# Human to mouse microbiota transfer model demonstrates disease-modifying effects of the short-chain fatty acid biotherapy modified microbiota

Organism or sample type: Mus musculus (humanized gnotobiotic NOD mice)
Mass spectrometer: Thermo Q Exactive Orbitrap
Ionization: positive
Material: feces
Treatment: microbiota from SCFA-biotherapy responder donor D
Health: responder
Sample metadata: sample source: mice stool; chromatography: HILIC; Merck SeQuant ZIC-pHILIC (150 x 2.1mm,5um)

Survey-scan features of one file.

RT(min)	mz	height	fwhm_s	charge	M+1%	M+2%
7.82	297.1089	1.0e6	25	-	-	-
7.83	365.1455	3.2e6	14	-	-	-
7.83	493.1413	3.0e6	12	-	-	-
7.83	437.1925	1.0e6	14	-	-	-
7.83	139.0505	9.7e5	7	-	-	-
7.83	397.1630	9.0e5	8	-	-	-
7.85	478.2392	1.3e6	39	-	-	-
7.86	368.1472	1.7e6	18	-	-	-
7.86	271.1659	1.4e6	19	-	-	-
7.86	182.0487	9.9e5	14	-	-	-
7.86	452.3226	9.2e5	12	-	-	-
7.88	252.0869	3.6e6	63	-	-	-
7.88	316.1908	3.5e6	14	-	-	-
7.88	151.0619	2.4e6	10	-	-	-
7.88	322.1280	1.9e6	32	-	-	-
7.88	196.0611	1.7e6	23	-	-	-
7.88	414.1398	1.3e6	33	-	-	-
7.88	227.1285	1.1e6	78	-	-	-
7.89	210.0877	2.0e6	12	-	-	-
7.91	237.0987	2.9e6	13	-	-	-
7.91	346.1499	2.4e6	16	-	-	-
7.91	322.2130	2.1e6	64	-	-	-
7.91	205.0979	1.3e6	72	-	-	-
7.91	399.1885	1.3e6	27	-	-	-
7.91	263.1138	1.3e6	14	-	-	-
7.91	192.1236	1.2e6	12	-	-	-
7.91	556.1557	1.2e6	9	-	-	-
7.91	448.2200	1.0e6	5	-	-	-
7.91	299.1244	8.8e5	15	-	-	-
7.92	271.1285	3.4e6	44	-	-	-
7.92	333.1575	3.2e6	20	-	-	-
7.92	260.0922	3.0e6	24	-	-	-
7.92	173.0926	2.6e6	9	-	-	-
7.92	157.0863	2.5e6	11	-	-	-
7.92	267.0977	1.7e6	22	-	-	-
7.92	269.1621	1.7e6	21	-	-	-
7.92	190.0868	1.5e6	13	-	-	-
7.92	234.0435	1.3e6	14	-	-	-
7.92	285.0953	1.0e6	16	-	-	-
7.92	320.1337	8.9e5	5	-	-	-
7.94	253.1186	4.6e6	29	-	-	-
7.94	210.1340	3.6e6	12	-	-	-
7.94	134.0815	3.4e6	10	-	-	-
7.94	175.0970	2.5e6	13	-	-	-
7.94	300.1065	2.0e6	37	-	-	-
7.94	362.1236	1.9e6	31	-	-	-
7.94	235.0604	1.5e6	11	-	-	-
7.94	352.1704	1.5e6	17	-	-	-
7.94	338.1227	1.4e6	20	-	-	-
7.94	157.0975	9.1e5	9	-	-	-
7.95	128.0708	4.0e6	19	-	-	-
7.95	238.1442	3.2e6	15	-	-	-
7.95	194.1181	3.0e6	19	-	-	-
7.95	233.1027	2.6e6	28	-	-	-
7.95	334.1415	1.7e6	19	-	-	-
7.95	331.1295	1.1e6	11	-	-	-
7.95	159.0778	1.1e6	25	-	-	-
7.95	227.0921	9.1e5	19	-	-	-
7.95	191.1114	9.1e5	10	-	-	-
7.95	432.1505	9.0e5	5	-	-	-
7.97	120.0559	3.0e6	12	-	-	-
7.97	301.0859	2.4e6	21	-	-	-
7.97	245.1026	2.2e6	24	-	-	-
7.97	484.1224	1.4e6	14	-	-	-
7.97	360.1921	1.3e6	47	-	-	-
7.97	209.1031	1.1e6	29	-	-	-
7.97	113.0599	1.0e6	17	-	-	-
7.98	276.1083	2.9e6	27	-	-	-
7.98	380.1808	1.1e6	6	-	-	-
7.98	138.0553	1.0e6	29	-	-	-
7.98	317.1708	1.0e6	12	-	-	-
7.98	300.1581	9.5e5	4	-	-	-
8.00	220.1085	1.9e6	31	-	-	-
8.00	408.2141	1.6e6	52	-	-	-
8.00	336.1208	1.4e6	30	-	-	-
8.00	324.1075	1.2e6	65	-	-	-
8.00	201.1239	1.1e6	8	-	-	-
8.00	223.0606	1.1e6	14	-	-	-
8.00	276.1962	1.0e6	32	-	-	-
8.00	471.0909	1.0e6	13	-	-	-
8.00	268.1545	9.8e5	19	-	-	-
8.00	287.1026	9.0e5	11	-	-	-
8.00	229.0909	8.7e5	10	-	-	-
8.01	268.1043	3.3e6	14	-	-	-
8.01	318.0975	2.9e6	19	-	-	-
8.01	192.0368	1.8e6	13	-	-	-
8.01	169.0766	1.7e6	15	-	-	-
8.01	118.0653	1.5e6	15	-	-	-
8.01	270.1541	1.1e6	15	-	-	-
8.03	282.1096	1.9e6	35	-	-	-
8.03	211.1191	1.8e6	13	-	-	-
8.03	115.0504	1.6e6	14	-	-	-
8.03	148.0972	1.4e6	14	-	-	-
8.05	111.0441	4.1e6	15	-	-	-
8.05	192.0848	2.3e6	16	-	-	-
8.05	213.1076	2.2e6	41	-	-	-
8.06	154.0615	1.7e6	18	-	-	-
8.06	357.1655	1.5e6	32	-	-	-
8.06	394.1975	1.4e6	17	-	-	-
8.06	437.1923	1.2e6	7	-	-	-
8.06	386.1444	1.1e6	30	-	-	-
8.06	341.1346	9.9e5	45	-	-	-
8.06	367.0976	9.8e5	13	-	-	-
8.06	277.0739	8.9e5	10	-	-	-
8.08	128.0495	4.4e6	13	-	-	-
8.08	405.1066	3.3e6	10	-	-	-
8.08	132.0446	1.6e6	14	-	-	-
8.08	381.1119	1.4e6	15	-	-	-
8.08	349.1403	1.3e6	28	-	-	-
8.08	342.1183	1.3e6	44	-	-	-
8.08	629.2770	9.3e5	8	-	-	-
8.09	187.1278	3.0e6	13	-	-	-
8.09	378.1736	1.8e6	16	-	-	-
8.09	217.0713	1.4e6	48	-	-	-
8.09	578.3303	1.2e6	44	-	-	-
8.09	378.1184	1.1e6	10	-	-	-
8.11	195.0768	1.3e6	38	-	-	-
8.11	195.1235	9.9e5	9	-	-	-
8.11	186.1134	9.9e5	23	-	-	-
8.11	270.1094	8.8e5	16	-	-	-
8.12	150.0917	3.2e6	15	-	-	-
8.12	495.2458	1.3e6	18	-	-	-
8.12	192.0999	1.2e6	6	-	-	-
8.12	377.1927	9.4e5	19	-	-	-
8.14	228.1235	4.1e6	54	-	-	-
8.14	265.1183	3.1e6	77	-	-	-
8.14	164.1074	1.8e6	13	-	-	-
8.14	423.1774	1.3e6	46	-	-	-
8.14	285.1237	1.1e6	11	-	-	-
8.14	251.1395	8.8e5	11	-	-	-
8.15	228.1348	2.5e6	15	-	-	-
8.15	146.0813	2.4e6	13	-	-	-
8.15	257.1017	2.0e6	16	-	-	-
8.15	261.1450	1.6e6	54	-	-	-
8.15	130.0866	1.4e6	44	-	-	-
8.15	236.1285	1.3e6	25	-	-	-
8.17	214.0712	3.2e6	35	-	-	-
8.17	219.1344	2.7e6	38	-	-	-
8.17	304.1654	2.4e6	15	-	-	-
8.17	219.1059	1.8e6	28	-	-	-
8.17	406.2082	1.1e6	14	-	-	-
8.17	303.2285	1.1e6	14	-	-	-
8.17	637.3857	1.1e6	22	-	-	-
8.17	202.0869	1.0e6	9	-	-	-
8.17	311.0745	9.0e5	13	-	-	-
8.17	150.0554	8.7e5	10	-	-	-
8.18	239.1393	4.6e6	19	-	-	-
8.18	260.1612	2.8e6	57	-	-	-
8.18	344.1329	2.7e6	23	-	-	-
8.18	259.0754	1.9e6	27	-	-	-
8.18	244.1381	1.6e6	23	-	-	-
8.18	368.1337	1.2e6	15	-	-	-
8.18	369.1417	1.2e6	41	-	-	-
8.18	356.1342	9.8e5	7	-	-	-
8.18	278.1607	8.7e5	34	-	-	-
8.20	377.1456	3.9e6	19	-	-	-
8.20	264.0858	1.9e6	15	-	-	-
8.20	335.1729	1.6e6	17	-	-	-
8.20	301.1764	1.6e6	26	-	-	-
8.20	207.0757	1.2e6	23	-	-	-
8.20	371.1956	1.1e6	37	-	-	-
8.20	361.1395	9.8e5	13	-	-	-
8.21	228.0984	4.1e6	17	-	-	-
8.21	313.1190	3.9e6	16	-	-	-
8.21	346.1768	3.8e6	16	-	-	-
8.21	260.0783	2.0e6	18	-	-	-
8.21	283.1653	9.2e5	60	-	-	-
8.23	315.1547	1.9e6	70	-	-	-
8.23	351.1547	1.8e6	41	-	-	-
8.23	381.1663	1.4e6	26	-	-	-
8.23	335.1235	1.3e6	30	-	-	-
8.23	274.0924	1.0e6	11	-	-	-
8.23	302.1733	9.0e5	16	-	-	-
8.24	248.1033	1.7e6	44	-	-	-
8.24	225.0874	1.6e6	54	-	-	-
8.24	250.1293	1.1e6	23	-	-	-
8.24	195.0659	8.9e5	8	-	-	-
8.26	252.1095	4.0e6	16	-	-	-
8.26	373.2336	1.8e6	49	-	-	-
8.26	397.1721	1.7e6	15	-	-	-
8.26	171.0849	1.5e6	60	-	-	-
8.26	243.1066	1.2e6	14	-	-	-
8.26	244.0820	1.2e6	33	-	-	-
8.26	314.1405	9.7e5	27	-	-	-
8.27	224.1398	4.7e6	33	-	-	-
8.27	441.1869	3.2e6	37	-	-	-
8.27	322.1767	3.1e6	18	-	-	-
8.27	199.0802	1.6e6	13	-	-	-
8.27	402.1512	1.4e6	15	-	-	-
8.27	264.1454	1.1e6	28	-	-	-
8.27	404.1821	9.7e5	10	-	-	-
8.27	227.0923	9.4e5	12	-	-	-
8.29	133.0975	3.8e6	10	-	-	-
8.29	133.0321	2.8e6	13	-	-	-
8.29	375.1740	2.2e6	18	-	-	-
8.29	307.2021	2.2e6	32	-	-	-
8.29	247.1086	1.3e6	23	-	-	-
8.29	273.1095	1.2e6	35	-	-	-
8.29	295.1505	1.1e6	16	-	-	-
8.30	380.1940	1.8e6	18	-	-	-
8.30	204.0665	1.1e6	16	-	-	-
8.30	178.0611	1.0e6	5	-	-	-
8.32	222.0984	1.8e6	23	-	-	-
8.32	306.1189	1.6e6	108	-	-	-
8.32	263.1393	1.6e6	25	-	-	-
8.32	151.0394	8.8e5	12	-	-	-
8.33	182.1181	1.9e6	13	-	-	-
8.33	294.1189	1.4e6	42	-	-	-
8.33	313.1543	1.2e6	5	-	-	-
8.35	226.0829	2.1e6	30	-	-	-
8.35	200.1035	2.1e6	21	-	-	-
8.35	112.0759	1.9e6	54	-	-	-
8.35	218.0932	1.5e6	21	-	-	-
8.35	246.1130	1.3e6	15	-	-	-
8.35	195.0868	8.7e5	14	-	-	-
8.36	276.1450	2.4e6	43	-	-	-
8.38	187.0607	1.6e6	23	-	-	-
8.38	319.2021	1.6e6	17	-	-	-
8.38	317.1706	1.4e6	21	-	-	-
8.38	143.0819	1.3e6	22	-	-	-
8.38	322.1471	9.5e5	9	-	-	-
8.38	274.1877	9.3e5	13	-	-	-
8.38	291.1075	8.7e5	17	-	-	-
8.39	328.1533	1.5e6	21	-	-	-
8.41	219.0871	4.4e6	17	-	-	-
8.41	319.1498	1.2e6	23	-	-	-
8.41	304.1186	1.2e6	36	-	-	-
8.41	280.1663	1.1e6	10	-	-	-
8.41	330.1548	1.1e6	34	-	-	-
8.41	199.0635	8.8e5	11	-	-	-
8.44	213.0875	2.0e6	42	-	-	-
8.44	154.0502	9.6e5	20	-	-	-
8.44	189.0957	9.3e5	30	-	-	-
8.45	169.0613	2.2e6	16	-	-	-
8.45	209.0563	1.7e6	18	-	-	-
8.45	385.1418	1.1e6	37	-	-	-
8.45	406.1590	1.0e6	12	-	-	-
8.47	284.1119	3.2e6	70	-	-	-
8.47	178.1070	2.9e6	20	-	-	-
8.47	152.0346	2.3e6	12	-	-	-
8.47	252.0985	1.5e6	38	-	-	-
8.47	336.1568	1.5e6	31	-	-	-
8.47	283.0786	1.4e6	21	-	-	-
8.47	206.0487	1.2e6	17	-	-	-
8.47	368.1343	1.1e6	18	-	-	-
8.47	361.2855	9.9e5	59	-	-	-
8.47	338.1399	9.9e5	9	-	-	-
8.48	159.0849	4.4e6	44	-	-	-
8.48	278.1250	2.4e6	74	-	-	-
8.50	152.0710	4.2e6	15	-	-	-
8.50	114.0552	1.2e6	24	-	-	-
8.51	395.2029	1.7e6	52	-	-	-
8.51	397.1729	1.6e6	20	-	-	-
8.51	305.1246	1.2e6	38	-	-	-
8.51	263.1133	1.2e6	24	-	-	-
8.53	204.1236	4.6e6	72	-	-	-
8.53	277.1184	1.7e6	67	-	-	-
8.53	334.1503	1.5e6	28	-	-	-
8.53	416.1557	1.0e6	25	-	-	-
8.53	296.1619	9.2e5	18	-	-	-
8.54	184.0975	3.0e6	17	-	-	-
8.54	320.1337	2.8e6	32	-	-	-
8.54	154.0866	1.1e6	48	-	-	-
8.54	454.2364	1.1e6	26	-	-	-
8.54	201.1240	1.1e6	45	-	-	-
8.54	337.2130	1.1e6	17	-	-	-
8.54	332.1978	1.0e6	32	-	-	-
8.54	129.0549	8.9e5	38	-	-	-
8.56	586.1777	1.7e6	20	-	-	-
8.56	166.0503	1.3e6	17	-	-	-
8.56	308.1615	1.1e6	21	-	-	-
8.56	301.1226	9.1e5	33	-	-	-
8.57	268.1292	2.5e6	14	-	-	-
8.59	289.1188	2.7e6	18	-	-	-
8.59	280.1408	1.6e6	24	-	-	-
8.59	243.1067	9.6e5	28	-	-	-
8.60	232.1083	1.8e6	15	-	-	-
8.60	144.9825	1.6e6	74	-	-	-
8.60	356.1330	1.4e6	15	-	-	-
8.60	309.1083	1.4e6	21	-	-	-
8.60	284.1621	1.3e6	34	-	-	-
8.60	228.1793	9.0e5	81	-	-	-
8.62	250.0941	3.2e6	18	-	-	-
8.62	318.1554	1.5e6	26	-	-	-
8.62	118.0865	1.2e6	94	-	-	-
8.62	301.0898	9.8e5	40	-	-	-
8.64	289.0929	2.2e6	25	-	-	-
8.64	340.1886	9.8e5	5	-	-	-
8.65	231.1058	2.4e6	20	-	-	-
8.65	338.1831	1.8e6	16	-	-	-
8.67	158.0926	1.9e6	16	-	-	-
8.67	218.0489	1.7e6	15	-	-	-
8.67	361.1764	9.4e5	12	-	-	-
8.68	188.0382	4.6e6	16	-	-	-
8.68	284.1486	3.2e6	54	-	-	-
8.68	170.0925	2.9e6	20	-	-	-
8.68	327.1695	1.8e6	29	-	-	-
8.68	172.1086	1.6e6	15	-	-	-
8.68	266.1869	1.4e6	18	-	-	-
8.68	359.1614	1.2e6	39	-	-	-
8.68	433.2001	1.2e6	38	-	-	-
8.68	296.1493	1.0e6	28	-	-	-
8.68	345.1660	1.0e6	14	-	-	-
8.68	309.1815	9.3e5	25	-	-	-
8.68	350.1236	8.9e5	23	-	-	-
8.68	219.0975	8.8e5	24	-	-	-
8.70	302.1232	2.1e6	48	-	-	-
8.70	196.1086	2.0e6	15	-	-	-
8.70	399.1906	1.5e6	20	-	-	-
8.70	440.1772	1.2e6	15	-	-	-
8.70	337.1536	1.2e6	19	-	-	-
8.70	465.1899	1.2e6	30	-	-	-
8.70	268.0935	1.1e6	25	-	-	-
8.70	197.1292	1.1e6	15	-	-	-
8.70	191.0821	1.1e6	25	-	-	-
8.70	314.1592	1.1e6	38	-	-	-
8.70	195.0771	9.6e5	27	-	-	-
8.70	253.1299	8.8e5	26	-	-	-
8.71	164.0923	4.8e6	14	-	-	-
8.71	184.0610	3.4e6	19	-	-	-
8.71	216.0983	2.0e6	15	-	-	-
8.71	326.1782	1.4e6	16	-	-	-
8.71	179.0820	1.3e6	19	-	-	-
8.71	141.1138	1.2e6	72	-	-	-
8.71	155.0819	1.1e6	58	-	-	-
8.73	98.0602	2.1e6	15	-	-	-
8.73	350.1640	2.1e6	48	-	-	-
8.73	251.1395	1.4e6	43	-	-	-
8.73	209.0676	1.1e6	11	-	-	-
8.74	268.1046	2.3e6	15	-	-	-
8.74	344.1986	2.0e6	15	-	-	-
8.74	197.0651	2.0e6	12	-	-	-
8.74	332.1339	1.4e6	118	-	-	-
8.74	281.0775	1.4e6	30	-	-	-
8.74	168.1024	1.1e6	19	-	-	-
8.74	363.1554	1.0e6	9	-	-	-
8.76	175.0831	4.5e6	12	-	-	-
8.76	382.1136	1.7e6	22	-	-	-
8.76	365.1833	1.5e6	15	-	-	-
8.76	203.0557	1.3e6	25	-	-	-
8.76	259.2022	1.1e6	21	-	-	-
8.76	378.1730	1.1e6	13	-	-	-
8.77	199.1084	4.1e6	18	-	-	-
8.77	287.1606	1.9e6	113	-	-	-
8.77	216.0694	1.3e6	16	-	-	-
8.77	181.0977	1.3e6	23	-	-	-
8.77	227.1126	1.1e6	27	-	-	-
8.77	317.1349	1.0e6	14	-	-	-
8.77	127.0586	9.7e5	70	-	-	-
8.79	455.1168	1.4e6	17	-	-	-
8.79	362.1802	1.2e6	31	-	-	-
8.79	329.1838	1.1e6	23	-	-	-
8.80	448.2198	4.6e6	16	1	27	29
8.80	313.1525	2.4e6	34	-	-	-
8.80	204.0444	1.6e6	15	-	-	-
8.80	250.0715	1.1e6	55	-	-	-
8.80	356.1826	1.0e6	14	-	-	-
8.80	364.1871	9.3e5	26	-	-	-
8.80	337.1536	9.0e5	7	-	-	-
8.82	225.1238	4.2e6	20	-	-	-
8.83	401.2077	1.1e6	20	-	-	-
8.83	193.0979	1.0e6	15	-	-	-
8.83	464.2241	9.1e5	14	-	-	-
8.85	435.2358	2.4e6	23	-	-	-
8.86	280.1291	2.5e6	19	-	-	-
8.86	126.0916	1.4e6	31	-	-	-
8.86	338.1390	9.6e5	10	-	-	-
8.88	238.0937	1.7e6	21	-	-	-
8.88	465.2718	1.4e6	30	-	-	-
8.88	331.1295	1.1e6	64	-	-	-
8.88	136.0760	1.0e6	10	-	-	-
8.89	244.0987	2.4e6	15	-	-	-
8.89	301.1395	2.4e6	44	-	-	-
8.89	407.1927	2.1e6	33	-	-	-
8.89	167.0457	1.4e6	20	-	-	-
8.89	192.0776	1.0e6	35	-	-	-
8.89	290.1751	9.3e5	17	-	-	-
8.89	365.1350	9.3e5	20	-	-	-
8.91	227.1396	4.8e6	22	-	-	-
8.91	224.1124	2.4e6	16	-	-	-
8.91	343.1505	1.9e6	29	-	-	-
8.91	859.1932	1.5e6	18	-	-	-
8.91	334.1767	1.3e6	18	-	-	-
8.91	340.1386	1.1e6	17	-	-	-
8.92	215.1394	3.6e6	34	-	-	-
8.92	445.2345	1.9e6	18	-	-	-
8.92	279.0958	1.8e6	15	-	-	-
8.92	286.1603	1.8e6	55	-	-	-
8.94	208.0974	4.1e6	25	-	-	-
8.94	224.1287	2.4e6	19	-	-	-
8.94	171.0952	1.6e6	15	-	-	-
8.94	255.0864	1.3e6	35	-	-	-
8.94	282.1548	9.6e5	22	-	-	-
8.94	255.1460	9.0e5	15	-	-	-
8.94	364.1600	8.7e5	23	-	-	-
8.95	254.1243	2.7e6	24	-	-	-
8.95	313.0903	1.5e6	27	-	-	-
8.95	309.1580	9.5e5	12	-	-	-
8.97	385.1802	1.9e6	19	-	-	-
8.97	203.1031	1.4e6	61	-	-	-
